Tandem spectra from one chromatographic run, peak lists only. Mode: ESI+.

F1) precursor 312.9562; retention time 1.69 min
(113.013 30)
(137.106 29)
(147.053 21)
(149.147 29)
(153.047 28)
(189.053 20)
(190.973 22)
(199.867 24)
(205.022 38)
(225.112 44)
(235.959 24)
(251.040 25)
(252.823 19)
(253.145 56)
(256.053 26)
(257.240 100)
(266.898 58)
(268.011 31)
(275.054 23)
(276.242 20)
(277.147 23)
(289.759 31)
(293.133 64)
(293.993 26)
(294.294 45)
(295.172 48)
(296.265 20)
(298.930 29)

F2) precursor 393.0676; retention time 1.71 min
(113.129 5)
(148.995 23)
(167.070 17)
(173.121 11)
(195.178 5)
(199.149 6)
(229.179 5)
(251.209 7)
(255.093 6)
(259.017 11)
(259.809 7)
(265.184 10)
(267.169 25)
(268.115 100)
(269.092 24)
(270.209 6)
(279.084 7)
(283.283 5)
(291.014 8)
(324.174 5)
(333.244 6)
(335.148 21)
(347.928 13)
(368.249 5)
(375.303 11)
(376.218 10)
(377.271 11)
(391.477 8)

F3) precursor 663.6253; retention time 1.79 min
(334.176 4)
(495.264 17)
(496.086 6)
(496.347 5)
(551.254 67)
(552.229 22)
(553.230 5)
(607.296 100)
(607.583 5)
(608.075 5)
(608.305 11)
(613.179 5)
(632.334 7)
(644.251 4)

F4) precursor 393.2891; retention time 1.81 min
(171.162 9)
(199.165 16)
(223.178 8)
(225.074 8)
(227.068 13)
(249.100 16)
(251.158 12)
(252.967 10)
(260.919 15)
(267.074 25)
(268.140 100)
(269.150 29)
(298.897 13)
(310.155 11)
(329.059 22)
(331.998 8)
(335.151 27)
(336.073 10)
(361.366 8)
(364.866 9)
(368.797 8)
(374.061 8)
(375.000 11)
(375.265 17)
(375.869 11)
(376.240 36)
(377.353 10)
(384.991 13)

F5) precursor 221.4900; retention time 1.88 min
(118.928 44)
(136.118 100)
(161.030 16)
(172.053 63)
(175.209 28)
(176.990 49)
(182.913 24)
(190.116 53)
(192.990 38)
(202.005 51)
(203.113 17)

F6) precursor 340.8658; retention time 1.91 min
(152.178 21)
(177.058 25)
(180.054 22)
(188.960 35)
(191.178 22)
(193.959 37)
(212.960 36)
(223.128 43)
(227.204 29)
(240.928 24)
(247.181 39)
(263.840 36)
(265.197 29)
(277.918 24)
(279.144 59)
(282.061 38)
(285.209 40)
(295.209 21)
(297.064 80)
(314.207 39)
(316.096 22)
(318.837 46)
(320.212 22)
(321.232 31)
(322.159 100)
(323.128 49)
(323.337 42)
(325.115 34)

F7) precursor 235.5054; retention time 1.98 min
(104.934 11)
(117.072 17)
(119.053 11)
(131.093 28)
(133.034 17)
(138.115 15)
(139.053 13)
(144.067 12)
(147.108 58)
(151.093 37)
(153.012 15)
(157.024 42)
(159.104 74)
(160.997 16)
(165.072 21)
(167.055 25)
(171.178 12)
(175.146 72)
(176.092 61)
(179.077 23)
(185.057 61)
(189.073 82)
(191.152 100)
(202.015 16)
(203.036 68)
(205.982 14)
(207.959 10)
(217.061 53)

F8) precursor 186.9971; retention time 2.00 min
(107.052 13)
(110.989 15)
(141.020 21)
(149.147 67)
(166.856 65)
(167.165 80)
(168.080 12)
(168.959 100)

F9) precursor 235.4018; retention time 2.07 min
(105.115 12)
(117.138 13)
(119.057 23)
(122.152 24)
(129.031 18)
(131.132 13)
(135.022 21)
(142.084 15)
(144.069 27)
(147.132 47)
(157.029 20)
(159.061 88)
(160.969 20)
(165.022 12)
(175.096 74)
(176.147 52)
(179.066 16)
(185.051 67)
(189.031 92)
(189.212 17)
(191.050 69)
(193.139 13)
(203.068 100)
(203.805 12)
(207.112 34)
(217.099 59)
(218.928 16)
(225.772 16)

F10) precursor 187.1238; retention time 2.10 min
(114.988 10)
(140.977 100)
(161.923 7)
(163.834 69)
(167.084 74)

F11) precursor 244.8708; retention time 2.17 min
(105.102 14)
(115.053 10)
(120.018 34)
(124.973 54)
(129.990 13)
(145.147 12)
(153.065 14)
(154.891 29)
(158.972 26)
(161.107 13)
(175.053 12)
(181.084 7)
(183.128 22)
(186.211 100)
(187.130 10)
(188.053 8)
(197.162 6)
(201.172 31)
(201.781 11)
(209.039 17)
(212.084 15)
(215.104 68)
(217.067 67)
(224.116 10)
(224.994 46)
(227.091 30)
(235.085 10)
(236.115 26)

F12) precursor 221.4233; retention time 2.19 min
(134.985 11)
(145.022 56)
(160.981 4)
(165.073 6)
(174.053 36)
(175.116 12)
(177.084 43)
(181.022 53)
(201.950 22)
(203.089 100)
(203.772 25)
(206.082 23)

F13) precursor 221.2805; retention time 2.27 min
(111.135 40)
(119.074 32)
(136.178 69)
(149.175 5)
(151.958 16)
(164.990 21)
(170.985 9)
(172.862 5)
(176.834 100)
(192.986 10)
(200.985 7)
(201.242 32)
(202.959 28)
(203.181 72)

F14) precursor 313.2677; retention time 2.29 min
(109.080 37)
(120.991 52)
(128.147 53)
(135.022 27)
(139.084 31)
(201.166 42)
(208.929 29)
(211.150 31)
(217.933 87)
(227.082 29)
(229.143 31)
(236.209 33)
(239.242 25)
(239.997 34)
(258.834 27)
(263.990 32)
(269.168 32)
(277.068 100)
(279.088 28)
(284.225 61)
(286.053 37)
(293.924 53)
(295.105 96)
(295.368 31)
(296.077 67)
(296.710 36)
(297.116 33)
(308.798 35)

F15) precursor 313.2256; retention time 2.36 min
(103.134 57)
(155.047 55)
(159.116 57)
(165.088 41)
(199.949 54)
(209.209 50)
(212.116 50)
(218.993 69)
(227.067 53)
(230.023 46)
(251.034 60)
(253.033 100)
(255.129 78)
(257.291 41)
(258.226 76)
(268.197 45)
(277.034 66)
(277.278 58)
(279.203 88)
(281.084 44)
(284.070 72)
(290.117 70)
(290.834 53)
(294.036 79)
(295.060 91)
(296.146 52)
(297.030 43)
(307.144 70)

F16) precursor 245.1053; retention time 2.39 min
(120.151 81)
(123.020 18)
(125.084 20)
(135.115 20)
(136.178 36)
(150.991 16)
(152.959 12)
(172.957 23)
(183.024 18)
(186.074 100)
(187.192 32)
(189.116 11)
(195.053 17)
(197.897 27)
(199.097 48)
(199.247 39)
(200.022 16)
(201.118 16)
(203.959 22)
(209.104 23)
(215.031 24)
(215.181 22)
(217.059 88)
(217.158 15)
(222.028 35)
(225.087 59)
(226.866 30)
(227.267 16)

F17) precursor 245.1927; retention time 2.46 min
(125.116 6)
(128.989 6)
(135.084 41)
(136.052 27)
(149.075 16)
(171.213 10)
(172.980 26)
(181.022 10)
(182.866 14)
(184.087 16)
(185.897 19)
(186.128 40)
(187.111 14)
(199.041 16)
(201.056 8)
(202.022 14)
(206.990 8)
(208.116 19)
(208.971 39)
(215.090 100)
(216.972 21)
(217.148 21)
(220.928 10)
(223.897 12)
(225.063 64)
(226.161 42)
(227.053 7)
(228.928 8)

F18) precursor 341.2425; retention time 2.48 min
(175.210 65)
(195.084 53)
(202.991 37)
(234.047 36)
(235.181 49)
(236.022 49)
(247.209 34)
(248.060 99)
(251.147 99)
(253.980 34)
(265.151 35)
(268.993 43)
(278.772 43)
(281.022 34)
(281.952 38)
(285.222 57)
(295.141 43)
(295.960 53)
(297.134 34)
(318.884 34)
(319.106 38)
(321.244 98)
(321.996 60)
(322.204 62)
(323.160 59)
(324.040 100)
(325.141 71)
(328.748 41)

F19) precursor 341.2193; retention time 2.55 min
(109.133 39)
(190.991 29)
(192.959 29)
(202.990 40)
(218.022 37)
(219.107 32)
(242.022 34)
(245.079 28)
(245.974 30)
(247.259 34)
(265.160 55)
(269.709 37)
(271.082 37)
(275.241 37)
(277.103 65)
(282.237 37)
(283.803 26)
(293.933 91)
(295.994 81)
(296.960 28)
(306.959 33)
(311.892 82)
(312.873 32)
(321.999 32)
(322.183 46)
(323.868 56)
(324.215 100)
(325.180 36)

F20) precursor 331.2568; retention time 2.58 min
(159.163 5)
(169.103 5)
(187.019 4)
(189.041 4)
(281.936 5)
(295.096 18)
(300.115 6)
(307.835 5)
(311.166 15)
(311.998 10)
(313.214 100)
(314.165 14)

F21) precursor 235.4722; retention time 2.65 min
(117.085 9)
(119.058 30)
(131.093 27)
(133.173 19)
(141.068 20)
(147.074 24)
(149.060 22)
(150.929 13)
(151.134 8)
(157.041 37)
(159.100 96)
(161.159 20)
(165.025 37)
(173.960 10)
(175.084 100)
(175.996 34)
(179.084 28)
(185.001 34)
(186.085 16)
(189.084 85)
(191.037 24)
(191.210 26)
(193.079 20)
(203.089 74)
(205.012 12)
(206.053 9)
(207.028 48)
(217.045 35)

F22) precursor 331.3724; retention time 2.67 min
(189.192 5)
(199.033 4)
(221.019 5)
(275.017 5)
(283.983 4)
(289.151 4)
(295.089 7)
(296.136 8)
(300.103 4)
(312.048 8)
(313.204 100)
(314.094 19)
(314.965 5)

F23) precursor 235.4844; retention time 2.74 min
(107.040 7)
(131.078 18)
(137.080 10)
(139.106 6)
(147.080 47)
(149.178 8)
(150.993 8)
(153.084 7)
(157.038 57)
(159.092 75)
(162.196 6)
(165.147 6)
(173.959 10)
(175.119 44)
(176.079 29)
(179.123 21)
(185.139 22)
(189.075 100)
(191.099 85)
(192.115 6)
(193.180 39)
(202.025 11)
(203.079 58)
(203.928 5)
(206.178 5)
(207.078 27)
(216.119 8)
(217.076 78)

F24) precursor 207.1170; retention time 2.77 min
(111.959 5)
(119.081 10)
(131.083 5)
(135.057 100)
(137.169 53)
(145.147 5)
(147.023 55)
(165.117 65)
(172.835 7)
(175.897 5)
(179.107 73)
(186.900 39)
(187.899 26)
(189.045 80)
(190.056 12)
(191.080 7)
(196.091 23)
(205.021 22)

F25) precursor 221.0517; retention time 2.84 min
(110.998 40)
(111.901 16)
(112.993 62)
(125.022 56)
(145.019 43)
(147.055 60)
(153.083 15)
(160.993 96)
(163.085 38)
(176.021 31)
(177.147 48)
(190.053 100)
(191.084 34)
(193.084 62)
(201.241 69)
(202.015 89)
(203.154 78)
(203.865 27)
(204.928 79)

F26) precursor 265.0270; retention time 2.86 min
(109.060 23)
(123.084 24)
(140.005 56)
(148.147 19)
(149.147 70)
(150.114 17)
(157.084 18)
(157.959 20)
(168.076 41)
(181.092 17)
(193.001 17)
(198.904 20)
(206.926 34)
(217.121 17)
(217.997 22)
(218.958 72)
(223.122 30)
(229.045 42)
(229.897 18)
(234.895 40)
(235.139 48)
(235.893 26)
(236.839 29)
(237.025 48)
(244.999 58)
(245.186 100)
(247.099 50)
(252.713 35)

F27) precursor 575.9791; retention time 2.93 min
(346.110 11)
(348.006 17)
(348.968 9)
(407.081 10)
(417.043 9)
(419.172 10)
(433.159 14)
(435.087 33)
(436.935 9)
(447.134 19)
(448.177 10)
(463.062 47)
(464.159 16)
(465.058 100)
(465.242 13)
(466.122 28)
(480.988 10)
(483.020 21)
(483.150 7)
(484.302 8)
(494.893 17)
(495.168 19)
(511.186 16)
(512.128 11)
(513.038 23)
(513.461 8)
(514.053 10)
(558.011 7)

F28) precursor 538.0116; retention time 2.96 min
(282.868 18)
(310.087 16)
(393.805 15)
(415.013 17)
(418.377 23)
(473.059 16)
(480.082 17)
(482.342 15)
(489.039 26)
(489.695 25)
(490.161 30)
(490.543 16)
(491.023 34)
(491.822 25)
(499.956 20)
(500.945 40)
(502.039 28)
(502.794 28)
(503.093 18)
(507.038 41)
(507.411 16)
(508.041 64)
(512.426 18)
(518.419 22)
(518.956 28)
(520.072 100)
(521.121 38)
(521.436 18)

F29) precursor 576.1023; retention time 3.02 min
(347.975 49)
(409.208 6)
(419.170 6)
(433.081 7)
(435.115 20)
(436.133 8)
(447.075 18)
(449.080 7)
(453.066 6)
(463.129 15)
(464.060 9)
(465.095 100)
(466.071 29)
(466.658 6)
(467.099 17)
(477.096 8)
(482.418 7)
(483.150 12)
(484.069 6)
(493.034 6)
(494.686 9)
(495.066 69)
(496.067 6)
(511.104 8)
(511.973 7)
(512.272 7)
(513.045 27)
(556.198 7)

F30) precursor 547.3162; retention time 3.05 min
(317.951 17)
(318.990 80)
(320.988 29)
(433.048 18)
(435.061 12)
(463.049 73)
(464.080 32)
(465.094 15)
(467.993 12)
(469.922 17)
(472.256 14)
(475.136 13)
(481.326 13)
(483.037 20)
(485.049 17)
(497.996 100)
(498.314 30)
(498.740 16)
(498.965 12)
(499.115 15)
(499.997 39)
(502.050 18)
(510.087 11)
(516.014 17)
(518.122 18)
(527.868 23)
(530.099 16)
(537.980 11)

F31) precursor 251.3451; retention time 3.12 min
(109.146 12)
(125.115 13)
(131.026 40)
(134.053 39)
(139.118 22)
(149.165 20)
(163.090 56)
(167.153 16)
(169.115 26)
(171.032 46)
(178.084 20)
(180.991 24)
(189.975 21)
(203.990 13)
(205.005 53)
(209.012 63)
(209.233 32)
(214.271 13)
(215.085 20)
(220.053 26)
(221.086 53)
(223.089 28)
(228.053 21)
(231.037 37)
(232.040 100)
(233.077 84)
(233.963 53)
(249.803 34)

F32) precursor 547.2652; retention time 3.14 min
(254.741 27)
(318.966 90)
(335.957 34)
(430.366 26)
(447.995 24)
(463.160 30)
(466.835 43)
(472.148 46)
(472.785 32)
(483.179 33)
(484.051 31)
(491.058 26)
(495.085 24)
(497.865 79)
(498.032 36)
(498.940 40)
(500.053 80)
(509.176 27)
(509.948 43)
(511.190 24)
(512.017 27)
(518.142 100)
(519.242 34)
(522.212 29)
(528.130 61)
(529.016 82)
(530.153 89)
(531.059 31)

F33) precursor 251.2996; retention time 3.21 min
(129.085 18)
(134.991 8)
(151.022 11)
(158.928 10)
(162.022 12)
(165.104 13)
(167.928 20)
(168.122 19)
(175.100 35)
(182.991 9)
(187.122 14)
(190.972 21)
(193.147 25)
(203.053 11)
(205.116 13)
(208.116 37)
(208.834 11)
(209.073 21)
(214.964 21)
(215.143 12)
(216.057 9)
(223.133 36)
(228.993 10)
(231.086 32)
(232.053 100)
(233.085 90)
(234.045 17)
(235.991 23)

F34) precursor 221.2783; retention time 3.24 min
(107.053 28)
(111.087 30)
(123.145 38)
(149.031 24)
(151.052 13)
(152.950 22)
(157.147 20)
(161.031 11)
(174.084 13)
(176.146 19)
(178.863 8)
(183.147 18)
(188.960 10)
(190.934 18)
(191.151 33)
(192.053 35)
(193.098 20)
(201.122 57)
(202.046 22)
(203.056 100)
(204.177 21)
(216.991 22)

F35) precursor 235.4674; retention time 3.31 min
(121.086 11)
(133.069 41)
(139.073 30)
(140.999 13)
(142.991 11)
(147.004 35)
(151.081 18)
(157.143 25)
(159.102 100)
(160.133 16)
(161.119 23)
(162.957 14)
(165.077 28)
(170.991 15)
(175.078 68)
(176.042 27)
(179.000 20)
(185.047 56)
(189.113 51)
(189.983 12)
(191.131 71)
(193.038 32)
(202.022 11)
(203.082 64)
(203.927 17)
(207.059 49)
(217.073 38)
(219.005 23)

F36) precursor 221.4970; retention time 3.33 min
(121.111 9)
(122.119 66)
(123.082 14)
(133.053 43)
(145.053 49)
(155.053 32)
(164.059 37)
(164.215 21)
(165.020 12)
(175.117 42)
(176.209 28)
(180.997 31)
(190.926 14)
(201.129 100)
(202.177 25)
(203.053 74)
(203.990 50)

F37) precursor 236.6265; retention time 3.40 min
(119.117 22)
(127.959 20)
(131.118 17)
(133.076 13)
(135.077 15)
(144.044 16)
(147.136 53)
(149.016 18)
(151.089 24)
(157.050 65)
(159.086 66)
(160.018 16)
(164.977 14)
(175.101 82)
(176.068 57)
(179.991 14)
(185.071 50)
(189.077 100)
(191.029 62)
(191.240 24)
(193.017 15)
(202.234 11)
(203.069 44)
(204.024 15)
(207.009 46)
(216.935 21)
(217.164 36)
(219.110 18)

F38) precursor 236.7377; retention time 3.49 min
(117.953 15)
(121.991 12)
(131.092 22)
(147.086 24)
(149.084 11)
(153.009 11)
(157.073 54)
(159.144 70)
(165.026 20)
(175.069 44)
(176.103 26)
(179.025 26)
(179.212 12)
(185.051 40)
(186.013 15)
(189.063 64)
(191.144 100)
(193.003 40)
(193.181 39)
(202.071 13)
(203.025 77)
(203.179 15)
(204.094 15)
(207.141 31)
(212.991 13)
(217.101 25)
(218.028 12)
(219.022 74)

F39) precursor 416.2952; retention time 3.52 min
(211.035 18)
(212.145 8)
(219.272 7)
(271.021 100)
(272.208 8)
(294.803 7)
(302.063 15)
(303.935 8)
(314.998 8)
(344.917 13)
(354.210 11)
(356.113 28)
(357.090 7)
(359.075 9)
(369.099 17)
(370.023 11)
(370.805 6)
(371.080 12)
(372.037 10)
(387.143 7)
(388.047 15)
(388.253 6)
(390.040 7)
(397.040 16)
(398.029 41)
(398.214 15)
(399.117 25)
(400.991 11)

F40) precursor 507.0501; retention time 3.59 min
(264.035 13)
(265.088 100)
(266.049 9)
(447.089 5)
(459.954 7)
(462.123 9)
(471.138 9)
(472.089 4)
(478.225 4)
(486.995 4)
(488.090 17)
(489.055 11)
(490.066 12)

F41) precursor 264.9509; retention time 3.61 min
(105.139 14)
(106.053 8)
(121.022 21)
(123.166 11)
(149.144 20)
(161.116 9)
(174.022 11)
(177.993 7)
(193.053 9)
(207.179 12)
(209.835 15)
(216.954 29)
(218.946 34)
(219.977 22)
(221.020 9)
(224.021 8)
(229.060 15)
(234.954 100)
(235.886 19)
(236.159 7)
(243.928 8)
(245.133 46)
(246.113 42)
(247.110 63)
(248.241 15)
(249.908 21)
(254.084 16)
(263.147 7)

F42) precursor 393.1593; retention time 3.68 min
(216.067 35)
(217.032 4)
(268.190 4)
(300.065 100)
(301.046 19)
(333.054 6)
(343.075 6)
(361.065 23)
(362.073 4)
(375.077 33)
(376.100 6)

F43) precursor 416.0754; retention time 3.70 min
(167.955 38)
(183.053 11)
(240.078 21)
(240.999 13)
(262.014 12)
(271.027 100)
(271.962 16)
(322.801 13)
(338.133 30)
(343.022 11)
(352.029 19)
(356.051 69)
(368.114 27)
(370.074 16)
(371.122 18)
(371.680 20)
(371.927 14)
(387.198 18)
(388.064 11)
(396.107 32)
(396.965 22)
(397.114 16)
(398.111 74)
(398.288 23)
(399.026 50)
(399.204 29)
(400.017 22)
(409.024 18)

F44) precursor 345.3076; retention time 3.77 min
(169.036 14)
(313.064 100)
(314.043 18)
(327.129 10)

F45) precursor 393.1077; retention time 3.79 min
(149.034 44)
(157.172 14)
(216.084 18)
(227.205 14)
(232.037 9)
(256.043 9)
(260.088 14)
(261.902 13)
(267.122 29)
(268.138 100)
(269.128 53)
(297.177 12)
(298.054 10)
(300.045 64)
(301.062 10)
(304.210 9)
(316.911 9)
(329.035 12)
(334.057 30)
(343.015 13)
(348.029 15)
(352.209 10)
(361.061 11)
(364.007 34)
(373.063 38)
(374.103 42)
(375.133 47)
(377.189 12)

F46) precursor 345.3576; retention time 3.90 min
(164.083 10)
(169.078 27)
(193.004 10)
(197.017 7)
(215.137 8)
(226.053 9)
(237.012 19)
(243.928 9)
(260.145 8)
(263.089 14)
(267.114 13)
(282.116 16)
(282.957 11)
(284.272 12)
(286.053 7)
(295.002 9)
(296.084 9)
(299.966 10)
(308.959 8)
(313.080 100)
(314.101 38)
(316.894 16)
(321.898 13)
(325.960 15)
(327.222 78)
(328.171 53)
(328.990 18)
(340.382 8)

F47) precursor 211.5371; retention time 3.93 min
(109.047 15)
(125.022 17)
(126.116 7)
(127.069 22)
(138.176 19)
(139.029 18)
(140.022 18)
(147.053 9)
(149.084 7)
(150.928 18)
(151.194 6)
(153.084 8)
(154.946 35)
(163.115 4)
(165.053 11)
(166.146 12)
(167.142 30)
(169.084 5)
(179.053 19)
(181.025 35)
(181.193 8)
(183.104 100)
(193.011 47)
(194.147 21)

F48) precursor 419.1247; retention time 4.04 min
(165.116 5)
(271.005 10)
(272.061 22)
(273.019 4)
(274.073 21)
(292.026 10)
(369.088 5)
(391.112 5)
(400.044 4)
(401.132 100)
(402.141 10)

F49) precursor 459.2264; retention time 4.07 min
(220.089 20)
(222.084 12)
(237.978 17)
(240.042 17)
(297.005 13)
(314.117 100)
(324.087 18)
(333.196 23)
(339.084 17)
(365.063 16)
(392.814 13)
(401.001 14)
(412.018 40)
(413.194 17)
(414.096 12)
(415.254 19)
(422.134 20)
(423.074 21)
(427.981 14)
(429.902 22)
(430.154 26)
(430.996 13)
(432.250 16)
(439.838 19)
(440.179 42)
(441.147 63)
(442.029 24)
(443.074 31)

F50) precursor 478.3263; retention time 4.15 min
(416.120 11)
(417.095 4)
(434.099 100)
(435.085 24)
(461.138 6)

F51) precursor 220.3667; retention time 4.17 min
(111.135 29)
(112.116 55)
(120.105 34)
(149.147 82)
(173.116 24)
(192.022 100)
(201.167 95)
(208.959 31)

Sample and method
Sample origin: Fungi
Instrument: amaZon X
Preparation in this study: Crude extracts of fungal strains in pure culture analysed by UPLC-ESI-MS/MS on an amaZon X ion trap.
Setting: root endosphere isolate
Material: crude extract of pure fungal culture
Method: UPLC-ESI-MS/MS, amaZon X
Dataset: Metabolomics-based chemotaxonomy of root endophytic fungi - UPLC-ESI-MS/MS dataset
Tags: Endophytes, Fungi
MassIVE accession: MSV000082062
